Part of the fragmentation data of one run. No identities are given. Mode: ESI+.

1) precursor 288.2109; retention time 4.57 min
146.0617/102
147.0693/71
158.0605/131
159.0691/999
160.0729/136
162.0569/271
172.0762/307
173.0809/75
175.0642/579
176.0694/95
186.0894/388
187.0931/67
188.0732/161
189.0760/74
200.1084/71
214.1218/59
270.1857/101
286.1847/165

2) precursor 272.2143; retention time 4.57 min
145.0461/30
146.0612/41
147.0661/75
159.0675/999
160.0740/111
168.0839/44
172.0766/388
173.0813/120
175.0624/104
184.0760/516
185.0834/356
186.0796/63
188.0737/35
198.0917/48
270.1866/913

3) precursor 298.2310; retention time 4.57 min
130.0625/65
158.0594/141
159.0684/999
160.0735/198
172.0769/961
173.0841/362
175.0601/35
177.0399/37
183.0688/62
184.0753/143
185.0871/46
186.0890/89
196.0747/34
198.0940/164
199.0965/36
200.1055/43
210.0922/68
296.2023/345

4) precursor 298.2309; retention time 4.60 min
145.0538/40
146.0623/46
158.0624/88
159.0691/944
160.0733/166
172.0776/999
173.0832/163
183.0641/34
184.0783/159
185.0870/55
186.0927/81
198.0903/52
199.1050/43
210.0911/47
211.0978/39
228.1409/31
296.2049/223

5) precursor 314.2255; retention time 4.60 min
146.0629/148
158.0617/288
159.0688/999
160.0727/314
162.0560/265
172.0764/674
174.0565/180
175.0636/297
176.0752/200
184.0788/486
185.0819/197
188.0707/382
197.0810/127
198.0931/182
212.1082/225
216.1037/270
296.2039/567
312.2057/130

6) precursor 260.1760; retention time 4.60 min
103.0563/97
105.0328/79
120.0426/112
146.0625/275
147.0656/306
159.0681/94
161.0567/73
162.0533/88
175.0652/999
176.0686/306
186.0602/275
187.0619/73
188.0744/251
189.0684/127
200.1560/73
203.0976/82
258.1521/263

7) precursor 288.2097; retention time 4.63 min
146.0613/101
147.0692/123
159.0692/111
162.0585/46
172.0744/45
174.0542/42
175.0644/999
176.0701/121
186.0581/356
187.0597/36
188.0716/372
189.0785/91
202.0881/56
286.1870/401

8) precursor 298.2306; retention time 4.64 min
130.0630/37
145.0516/45
146.0631/59
158.0635/60
159.0697/999
160.0766/125
172.0769/992
173.0813/295
174.0833/33
184.0782/72
185.0846/48
186.0947/104
198.0928/131
210.0934/83
211.0966/42
212.1102/110
225.1143/35
296.2007/378

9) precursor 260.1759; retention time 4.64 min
115.0604/67
130.0630/134
147.0662/432
158.0540/78
175.0649/999
176.0658/204
185.0933/64
186.0616/181
187.0663/86
188.0731/254
198.0878/95
216.0995/61
235.0903/56
258.1575/64

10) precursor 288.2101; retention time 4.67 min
133.0523/39
146.0620/133
147.0675/194
159.0689/87
162.0536/62
172.0779/40
175.0638/999
176.0677/217
186.0566/378
187.0591/33
188.0710/412
189.0779/93
200.0749/33
201.0807/41
202.0904/62
286.1856/571

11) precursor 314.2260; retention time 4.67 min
158.0602/304
159.0683/999
162.0563/204
172.0791/771
173.0805/165
175.0642/238
176.0690/87
184.0754/245
186.0923/133
188.0728/128
196.0801/102
198.0922/134
202.0883/113
216.1000/223
230.1196/82
240.1443/82
296.2028/141
297.2035/101

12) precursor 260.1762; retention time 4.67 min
104.0489/87
130.0628/115
133.0639/133
146.0597/389
147.0680/397
148.0762/87
162.0536/115
172.0793/94
175.0641/999
176.0678/206
177.0650/97
185.0845/79
186.0561/476
188.0733/260
189.0752/170
230.1223/115
242.1598/108
258.1577/94

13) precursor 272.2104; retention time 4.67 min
130.0628/111
144.0808/119
146.0579/115
159.0677/723
160.0747/126
168.0891/103
169.0905/96
172.0791/203
173.0811/130
175.0679/103
184.0771/628
185.0809/329
186.0761/111
189.0775/96
196.0831/134
202.0819/119
270.1841/999
270.3242/103

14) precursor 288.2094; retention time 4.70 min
146.0607/173
147.0667/214
159.0677/74
172.0750/46
174.0557/53
175.0642/999
176.0679/150
184.0791/38
186.0565/434
187.0582/59
188.0710/334
189.0793/52
200.0767/66
201.0799/32
202.0872/70
286.1863/623

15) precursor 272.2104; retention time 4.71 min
147.0720/117
158.1896/95
159.0710/999
160.0756/154
162.0612/77
168.0855/209
169.0900/110
172.0751/586
175.0571/212
184.0785/260
185.0860/435
186.0600/216
200.1107/128
226.1166/117
244.1769/81
255.1546/99
270.1881/703
270.3312/110

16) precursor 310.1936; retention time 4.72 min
107.9730/109
156.0802/146
159.0669/527
161.0404/106
162.0563/157
172.0754/157
183.0642/146
184.0777/999
185.0850/260
188.0773/140
196.0780/215
198.0986/149
199.0571/117
200.0985/129
210.0937/329
224.1559/163
238.1289/100
296.3218/132

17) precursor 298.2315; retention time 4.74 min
145.0535/48
146.0613/38
158.0629/67
159.0693/804
160.0742/168
172.0778/999
173.0827/276
174.0836/36
184.0789/77
185.0816/37
186.0921/119
198.0919/56
199.0986/42
210.0932/34
296.2046/98

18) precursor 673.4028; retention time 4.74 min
173.0082/119
211.1328/392
212.1346/132
288.1927/114
315.1091/999
316.1102/185
333.1151/339
336.7775/110
381.2606/880
382.2625/158
424.2564/136
485.2414/106
503.2444/444
504.2350/224
527.3236/515
528.3730/123
610.4509/119
671.3842/110

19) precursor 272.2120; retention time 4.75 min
93.0614/120
145.0537/163
147.0565/125
159.0685/754
172.0756/658
175.0611/423
176.0820/106
184.0809/403
185.0897/101
186.0639/130
187.0926/111
189.0857/149
270.1891/999

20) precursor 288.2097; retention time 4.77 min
146.0614/128
147.0689/170
159.0694/32
174.0573/32
175.0652/999
176.0691/120
186.0563/244
187.0634/37
188.0724/351
189.0786/94
202.0887/63
286.1921/243

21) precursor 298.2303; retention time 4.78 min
130.0676/52
159.0686/999
160.0744/220
172.0772/628
173.0826/168
176.0759/47
183.0686/187
184.0769/240
185.0828/194
186.0943/137
196.0763/92
197.0807/91
198.0918/101
200.0747/52
210.0943/206
211.1019/92
224.1127/95
296.2038/786

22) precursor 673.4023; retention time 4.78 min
169.0593/113
187.0491/102
211.1302/208
222.1185/74
229.0690/74
302.2104/105
315.1056/999
363.6607/71
381.2590/862
382.2694/213
475.2235/66
503.2501/534
504.2590/102
525.2227/131
527.3210/415
528.3369/139
529.3210/102
588.0297/84

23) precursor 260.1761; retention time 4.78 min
106.0411/208
118.0674/234
130.0698/182
146.0624/642
147.0666/558
148.0788/136
159.0648/136
174.0579/136
175.0636/999
176.0618/175
186.0637/337
188.0664/214
219.9955/162
258.1419/188

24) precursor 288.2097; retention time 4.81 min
133.0539/45
146.0639/102
147.0689/127
159.0693/42
172.0743/44
174.0582/61
175.0647/999
176.0695/150
186.0576/532
187.0603/83
188.0728/374
189.0775/88
200.0745/53
201.0823/32
202.0877/75
286.1859/716

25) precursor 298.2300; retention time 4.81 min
159.0692/999
160.0743/263
168.0809/74
172.0778/975
173.0842/117
174.0526/216
183.0731/86
184.0768/474
185.0825/242
186.0897/154
187.0932/99
196.0817/72
198.0916/96
199.0964/99
210.0910/158
212.1106/62
242.1555/55
296.2059/188

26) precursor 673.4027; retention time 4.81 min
211.1355/199
226.9521/52
253.0725/58
266.9472/77
315.1050/566
316.1207/56
319.1529/54
333.1210/123
357.1859/147
381.2633/999
382.2634/125
424.2580/83
503.2467/514
504.2495/133
506.2758/74
527.3205/292
528.3345/131
628.0917/52

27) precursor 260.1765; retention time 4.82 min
133.0531/106
147.0697/309
161.0491/194
174.0584/124
175.0632/999
176.0572/115
188.0729/407
200.1024/106
202.0856/159
215.0886/102
258.1579/146
258.3115/124

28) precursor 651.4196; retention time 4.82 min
67.0567/46
69.0706/41
93.0679/47
97.0650/58
107.0877/39
111.0483/50
111.1222/46
125.0818/58
135.1157/179
136.1219/50
153.1277/999
154.1316/62
171.0608/59
171.1386/450
199.0668/47
257.1040/50
275.1101/111
286.1630/52

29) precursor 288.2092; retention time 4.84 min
146.0623/161
147.0682/132
174.0572/80
175.0649/652
176.0690/172
186.0567/808
187.0606/81
188.0714/225
189.0762/86
200.0735/66
201.0806/35
202.0887/96
286.1828/999

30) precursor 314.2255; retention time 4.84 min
146.0644/168
158.0597/107
159.0679/999
160.0793/129
162.0545/160
172.0731/473
173.0851/105
174.0599/155
175.0633/801
176.0745/176
184.0775/203
186.0852/171
188.0701/444
189.0777/243
196.0811/107
198.0931/271
202.0837/118
312.2330/521

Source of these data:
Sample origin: Pseudomonas aeruginosa
Mass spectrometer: microTOF LC
Sample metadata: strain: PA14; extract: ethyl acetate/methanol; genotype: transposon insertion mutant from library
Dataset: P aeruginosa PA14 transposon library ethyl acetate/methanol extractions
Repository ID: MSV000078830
